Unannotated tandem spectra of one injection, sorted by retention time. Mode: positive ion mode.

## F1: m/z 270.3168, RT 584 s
148.0843 45
213.1101 50
241.0462 64
251.2196 59
270.3161 999

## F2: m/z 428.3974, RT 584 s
85.0999 70
121.1035 60
122.0692 70
136.0868 58
149.0964 143
149.1285 58
159.1186 60
161.0944 62
165.0906 999
177.0871 149
179.1085 79
191.1071 165
193.1628 58
201.1211 74
205.1235 209
215.1440 112
217.1532 74
233.1206 91
247.1670 79
261.1909 134
289.2192 74
290.2459 95
302.2589 64
356.0994 77
363.2075 66
383.3633 58
409.3853 62
414.3463 60

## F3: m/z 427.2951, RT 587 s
121.0699 829
146.0745 808
151.1477 510
157.0861 447
163.1115 999
165.0931 489
166.0798 425
173.1345 510
206.0506 447
229.1575 659
261.1804 489
424.4017 553
425.3772 361

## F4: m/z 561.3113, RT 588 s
97.0987 55
117.0896 53
124.0865 143
169.0788 39
177.1148 60
183.0630 41
264.2644 83
276.0747 46
282.2669 42
284.2961 74
297.2516 44
310.3098 56
319.0850 55
356.2305 49
457.2842 81
458.2957 39
459.2793 39
467.1720 39
493.2444 56
515.3345 70
541.3510 41
543.0585 42
546.5355 56
546.5705 53
558.3842 85
559.3858 999
559.4982 42
559.5411 86

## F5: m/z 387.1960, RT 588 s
98.0679 66
280.1293 90
287.1538 42
295.1912 80
341.1301 72
341.2000 276
383.2926 66
385.2195 119
385.2547 429
385.2949 159
387.1995 999

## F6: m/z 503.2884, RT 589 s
98.9829 77
168.0771 93
169.1050 28
175.1585 49
299.1459 38
313.2666 41
349.3087 28
383.1999 34
399.2509 32
401.2413 28
437.2029 31
455.4608 38
457.2756 77
458.2845 75
482.5877 43
500.3356 63
500.4373 75
501.3432 124
503.2822 999

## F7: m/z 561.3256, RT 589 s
87.0420 52
124.0841 148
125.0668 44
125.0845 48
131.0865 62
154.1292 67
156.0729 69
196.1251 56
201.1147 46
212.2120 46
247.2077 46
252.2722 77
264.2726 115
282.2811 73
284.2957 54
300.2996 64
310.3061 87
457.2699 87
465.8031 44
498.9727 52
515.3111 67
545.5359 56
553.1639 62
558.4910 46
559.0033 56
559.3810 999
559.5177 204
561.3293 712

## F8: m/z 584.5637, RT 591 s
116.0718 52
119.0787 54
165.1666 44
266.2881 100
268.2574 168
280.3013 211
284.2977 78
298.3109 331
299.3128 67
316.2957 46
320.1410 49
324.2742 57
340.3257 121
344.1753 44
481.4267 44
530.5391 57
536.5565 54
545.3761 60
548.5358 284
549.5394 108
564.5419 49
566.4872 55
566.5559 622
567.5568 271
568.5563 67
582.4753 64
582.5530 51
584.5624 999

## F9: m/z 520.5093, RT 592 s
107.0841 33
211.2107 34
236.2363 56
252.2655 177
253.2636 48
256.2660 88
264.2693 999
265.2722 252
282.2784 223
283.2838 55
465.4357 38
502.4890 87
503.5032 69
506.3620 32
517.3000 53
517.3282 47
518.3353 87
520.5125 714

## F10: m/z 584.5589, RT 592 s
90.0684 58
101.0716 49
121.1004 82
149.1284 66
181.1260 56
209.1720 71
268.2586 71
268.3086 71
280.3009 311
281.2467 74
284.2903 178
298.3112 389
501.1189 58
506.5096 54
524.5129 58
531.5400 71
541.2147 54
548.5464 171
549.5386 155
558.0135 89
564.5326 112
566.3582 51
566.5535 681
567.5493 216
568.5555 86
582.3668 54
582.5432 101
584.5638 999

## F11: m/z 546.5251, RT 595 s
113.0558 48
116.0589 49
155.1071 49
185.1281 46
189.1568 44
190.8965 36
203.1439 61
252.2676 116
264.2692 999
265.2684 53
282.2733 91
284.2580 72
315.2940 63
336.3338 42
485.1244 49
489.4276 40
498.0135 40
499.3295 36
506.2194 42
516.3576 68
516.5296 48
527.4714 42
528.4981 38
529.5006 46
543.3802 65
544.4196 63
544.4688 44
546.5257 533

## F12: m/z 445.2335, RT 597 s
305.2081 52
400.2377 56
443.2948 151
443.3301 144
445.2374 999

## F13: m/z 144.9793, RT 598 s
102.0721 50
121.9647 999
131.9594 154
144.9806 256

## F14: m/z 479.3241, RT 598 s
87.0439 58
98.9836 522
116.9917 64
123.9398 42
148.1189 44
183.1147 46
211.0106 56
237.1109 46
267.1684 99
277.2882 67
304.0203 46
311.1325 169
345.2289 48
412.2136 66
432.3455 40
434.1565 40
435.3593 83
477.3644 36
479.3214 999

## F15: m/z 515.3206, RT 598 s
165.0811 720
176.0553 697
190.8729 581
221.1588 720
228.2260 465
255.2315 511
256.2625 929
258.1814 557
273.2271 581
283.2606 674
411.2790 534
420.2267 650
458.3806 511
469.3143 488
471.7981 488
495.2736 442
499.2751 488
506.2582 465
509.3549 488
512.5263 418
512.9344 813
513.3317 813
513.3845 999
513.4699 557

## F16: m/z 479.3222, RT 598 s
82.9359 38
98.9840 177
124.9380 38
183.2155 34
226.1798 62
267.1742 186
271.2414 38
273.1532 34
275.2798 40
311.1325 40
432.3055 33
435.3663 56
459.4638 51
462.8904 33
479.3224 999

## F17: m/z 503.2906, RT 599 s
109.0652 268
198.0871 256
205.1938 231
311.1770 341
320.2917 207
323.1359 219
336.9880 256
399.2343 390
411.2321 268
429.1086 280
430.3665 219
438.1911 390
449.1923 390
457.2740 548
458.2520 280
459.2931 317
500.3725 256
500.4325 378
501.3393 999

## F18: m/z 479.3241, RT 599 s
98.9835 216
113.0671 50
116.9955 31
124.9358 63
167.0639 45
193.1186 50
254.9586 27
267.1586 39
268.1734 42
271.2754 36
305.2274 27
311.1387 55
329.1915 24
346.4297 40
412.0596 31
412.0852 30
421.1862 31
435.3622 26
436.3646 46
437.3716 30
477.2987 40
477.3640 24
477.4065 67
479.3230 999

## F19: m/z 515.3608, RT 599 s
92.9796 54
257.2711 61
267.1439 63
325.8102 38
351.1996 45
369.2243 88
380.1654 45
453.2691 54
457.3355 36
469.3069 92
470.3383 56
479.3320 49
500.4646 47
512.4861 67
513.3448 92
513.4125 74
513.4993 54
513.5385 45
515.3571 999

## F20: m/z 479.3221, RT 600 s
98.9846 509
116.9876 54
124.9259 54
239.1018 47
242.2831 54
311.1008 54
311.1341 173
407.1766 57
410.9927 52
419.2174 64
435.3636 57
436.3698 42
477.3834 52
479.3268 999

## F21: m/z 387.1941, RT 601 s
97.0643 55
167.0662 38
177.1234 55
212.1071 31
212.8772 60
283.1447 86
341.1911 113
371.2140 55
384.7122 66
385.2017 113
385.2568 386
387.1966 999

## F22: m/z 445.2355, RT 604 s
125.1311 34
218.0690 38
247.0296 31
307.2893 26
311.0716 38
344.2142 27
371.2197 29
399.2350 113
399.2875 27
400.2448 38
443.2415 35
443.2872 122
443.3329 247
443.4378 49
445.2419 999

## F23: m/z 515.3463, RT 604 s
80.9451 435
84.0834 449
175.1559 652
178.9612 507
248.1031 333
267.2649 348
283.2766 391
307.2346 275
320.2265 261
331.2966 275
353.2394 319
354.2323 536
382.8010 261
391.0696 362
445.2129 319
455.1633 478
457.3366 275
467.2072 377
469.2957 290
469.3481 333
474.2674 507
499.7929 362
512.3630 333
512.3976 348
512.4452 319
512.5151 796
513.3627 478
513.4200 999

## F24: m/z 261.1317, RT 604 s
135.4462 61
203.0814 45
261.1299 999

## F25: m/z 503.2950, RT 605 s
81.0294 343
98.9855 314
146.1017 428
194.1151 328
241.0626 271
311.1850 343
336.0323 271
401.2451 571
433.4369 343
437.1466 400
457.2709 999
458.2813 286
482.3240 543
484.0399 228
500.3506 271
501.2440 343
501.2936 771
501.3478 899

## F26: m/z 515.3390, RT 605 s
209.1898 411
256.2579 999
264.2608 294
283.2652 353
284.2304 411
311.2979 455
317.2947 309
337.1926 294
368.0822 485
383.3305 265
449.1930 235
479.3300 309
505.5814 235
511.6633 235
512.4359 294
513.2870 353
513.3466 426
513.3920 250
513.4267 632

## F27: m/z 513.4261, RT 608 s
85.1005 999
119.0058 338
137.1287 500
165.0978 691
172.8562 279
185.1929 426
227.2343 397
256.2610 323
299.3047 411
332.0955 470
376.8441 470
387.0316 352
411.2644 264
427.2653 235
439.2254 294
449.2603 279
454.3300 397
457.2753 338
469.3783 294
473.3647 308
492.4058 235
497.7363 338
511.0508 235
511.2645 294
511.4142 544

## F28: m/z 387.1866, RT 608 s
90.0583 185
119.0840 122
149.1314 116
203.1815 137
283.1482 111
341.1914 169
342.2052 111
385.2528 999
385.2928 460

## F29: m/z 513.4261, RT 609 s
167.0870 163
203.1854 92
255.2326 174
265.2559 152
268.2645 168
283.2646 320
311.2884 114
315.2772 114
433.4525 141
445.1773 109
510.1487 119
510.4376 152
511.2380 119
511.3385 195
511.4043 125
511.4738 98
513.4232 999

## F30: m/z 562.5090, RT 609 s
100.0843 81
180.1022 70
183.0634 78
189.1611 107
256.2432 93
278.2862 126
280.2842 63
282.2699 166
284.2981 67
299.1476 104
309.2802 85
310.2796 67
310.3106 237
327.3281 96
341.1976 89
415.1915 67
418.2557 81
457.2749 78
480.3419 155
515.3138 252
546.5502 152
548.5299 174
559.3837 999
559.5250 144
560.2769 89
560.3455 155
560.3824 751
560.5075 200

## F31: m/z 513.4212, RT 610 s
124.1176 431
133.0232 999
206.1169 413
215.1580 362
256.2617 379
265.2538 672
325.1212 448
329.0888 482
367.0640 551
412.2776 293
425.3160 310
469.3178 672
470.3242 276
470.3660 586
475.4481 344
493.4623 344
497.0862 448
510.2345 396
510.3671 465
511.1989 344
511.2614 344
511.4101 276
511.8161 568

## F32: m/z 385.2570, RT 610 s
80.9466 164
89.0516 221
109.0944 197
137.1325 180
284.1560 246
295.1872 164
341.1951 369
369.1993 164
383.2754 999
383.7412 131
385.2551 852

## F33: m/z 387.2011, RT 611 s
243.1271 102
274.2186 64
295.1809 50
318.9689 40
320.2184 40
323.1881 47
339.2171 78
339.3393 66
341.1872 83
383.1846 50
385.2628 208
387.2017 999

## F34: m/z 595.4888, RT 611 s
162.1035 122
192.1720 64
221.1286 116
251.2321 106
281.2289 80
283.2701 119
300.1942 64
310.3108 71
311.2882 77
314.2527 67
327.3409 84
338.3470 93
339.2815 84
340.3025 71
381.2707 122
389.2366 67
447.2751 64
533.3108 96
543.3488 87
544.5622 77
555.4495 80
563.5715 64
573.8905 87
592.4048 84
593.3813 100
593.5148 112
593.5596 61
595.4915 999

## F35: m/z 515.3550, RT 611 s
186.1928 54
249.1292 54
256.2475 47
267.2677 152
283.2738 169
284.2630 66
339.3413 71
369.2274 42
396.1048 86
499.4557 52
512.4439 96
512.4909 184
512.5228 125
513.3835 147
513.4356 371
513.4948 83
515.3551 999

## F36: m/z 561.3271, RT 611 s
81.0706 45
194.0955 50
226.1278 37
229.1301 30
266.2848 68
295.6769 52
301.8083 36
307.2691 31
310.3158 42
318.2231 42
349.2651 30
457.2758 33
479.0015 37
479.3256 31
494.3486 42
502.4474 31
504.5854 80
506.2822 42
513.3369 36
515.3320 65
516.3143 52
558.3287 50
558.4189 52
558.5199 31
559.1322 46
559.3822 659
559.5170 165
561.3246 999

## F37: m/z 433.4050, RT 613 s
96.0602 64
98.9835 999
116.9916 53
127.1519 97
135.0806 56
165.0898 53
167.0720 111
173.0607 62
193.1277 39
219.2056 51
247.2515 56
263.1326 47
267.1768 47
327.1547 45
377.2049 33
390.9686 76
431.2533 31
431.3477 60
431.3776 97
433.4055 325

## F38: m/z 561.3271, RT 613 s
88.0463 32
127.8772 32
254.1477 31
282.2825 84
290.2472 39
310.2868 61
337.7920 31
458.2795 93
505.2734 32
512.2744 50
513.3364 40
514.3877 27
515.3127 103
516.3354 39
517.3210 43
520.0364 27
558.4601 32
559.3815 701
559.5035 101
561.3257 999

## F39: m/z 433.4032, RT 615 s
85.0274 40
98.9828 999
116.9940 85
185.1273 41
431.3514 42
433.4024 219

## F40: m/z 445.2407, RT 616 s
167.0688 63
188.2112 57
249.1796 38
354.2025 63
399.2349 197
403.3082 38
417.2413 38
417.3565 38
443.2926 34
443.3387 71
445.2445 999

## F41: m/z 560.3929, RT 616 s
102.0349 157
124.0960 285
137.0943 257
147.9952 193
167.0659 243
221.1447 157
254.2870 214
264.2724 150
283.6913 186
312.7082 243
330.8463 171
457.2821 186
467.8883 150
469.3071 221
514.3746 157
515.1752 164
515.2341 207
515.3200 778
516.3293 121
557.3716 243
558.2822 136
558.3676 128
558.4019 150
558.5001 114
558.5411 350
560.3925 999

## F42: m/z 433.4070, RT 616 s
85.0284 199
97.0625 77
98.9832 999
116.9951 158
219.0597 45
222.2141 56
249.2248 81
308.2421 56
367.2503 56
415.2525 52
431.2573 45
431.2896 61
431.3435 43
433.4052 108

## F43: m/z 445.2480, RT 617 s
225.0412 186
243.1501 110
311.2987 117
341.1599 193
341.2027 165
399.2257 331
402.9944 200
427.3581 179
430.2533 200
443.2896 999
443.3402 806
443.3914 234

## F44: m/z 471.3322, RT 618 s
137.0558 44
139.0755 52
159.1185 60
187.0341 60
375.3845 38
427.2559 34
468.4406 48
469.4345 46
471.3298 999

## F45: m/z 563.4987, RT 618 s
88.0537 43
95.0838 76
101.0709 45
111.1154 39
117.0872 36
137.0933 40
245.1949 48
263.2211 37
278.2829 60
282.2862 91
283.2741 59
284.2961 99
308.2852 51
310.3084 49
327.3363 70
328.3405 52
413.1464 39
469.3122 51
470.3116 36
515.3105 63
531.5295 52
547.5203 45
548.5441 37
560.3198 43
560.3843 76
560.4441 40
561.3262 999
561.4033 49

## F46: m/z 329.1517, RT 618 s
163.1456 68
165.1091 68
178.2105 127
255.1229 71
277.0331 71
283.1503 71
327.3861 213
329.1558 999

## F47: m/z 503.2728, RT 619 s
98.9864 329
204.1410 470
438.2097 306
457.2799 999
458.2583 200
462.0489 200
501.2891 447
501.3726 975

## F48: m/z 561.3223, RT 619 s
124.0879 42
133.0870 36
137.1343 39
139.1076 26
149.1246 39
245.2247 36
282.2786 60
282.8864 26
283.2575 35
285.1276 32
309.2989 42
325.8799 65
445.2374 28
473.2744 39
474.1472 31
475.1036 54
485.4175 26
514.3734 36
516.0356 26
527.9530 42
542.3334 28
542.4418 31
546.5048 29
557.5345 45
559.1251 46
559.3854 550
559.5126 235
561.3218 999

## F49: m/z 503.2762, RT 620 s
119.9519 39
343.1589 32
432.3459 25
433.4038 29
457.2331 26
457.2725 121
458.2746 62
459.2906 29
489.3019 34
500.1965 32
501.3567 51
501.3909 71
501.5409 25
503.2808 999

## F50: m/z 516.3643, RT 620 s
116.9908 127
180.1087 169
219.7999 109
257.2638 163
274.2678 254
356.0627 194
469.3249 151
476.4566 97
514.1613 182
514.3761 109
516.3566 999

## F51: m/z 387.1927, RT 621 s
115.9624 98
140.0800 101
152.1163 110
283.1595 98
341.1887 230
342.1876 98
345.0015 72
385.2248 154
385.2529 293
385.2905 195
385.4243 95
387.1978 999

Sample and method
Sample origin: Homo sapiens
Acquired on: maXis impact HD
Preparation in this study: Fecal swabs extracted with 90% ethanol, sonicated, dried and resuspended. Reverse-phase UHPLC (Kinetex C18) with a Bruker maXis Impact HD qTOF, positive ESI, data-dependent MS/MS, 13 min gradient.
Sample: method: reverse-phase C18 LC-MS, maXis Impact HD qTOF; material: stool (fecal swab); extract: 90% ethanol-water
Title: American Gut Phase 1 - Metabolomics
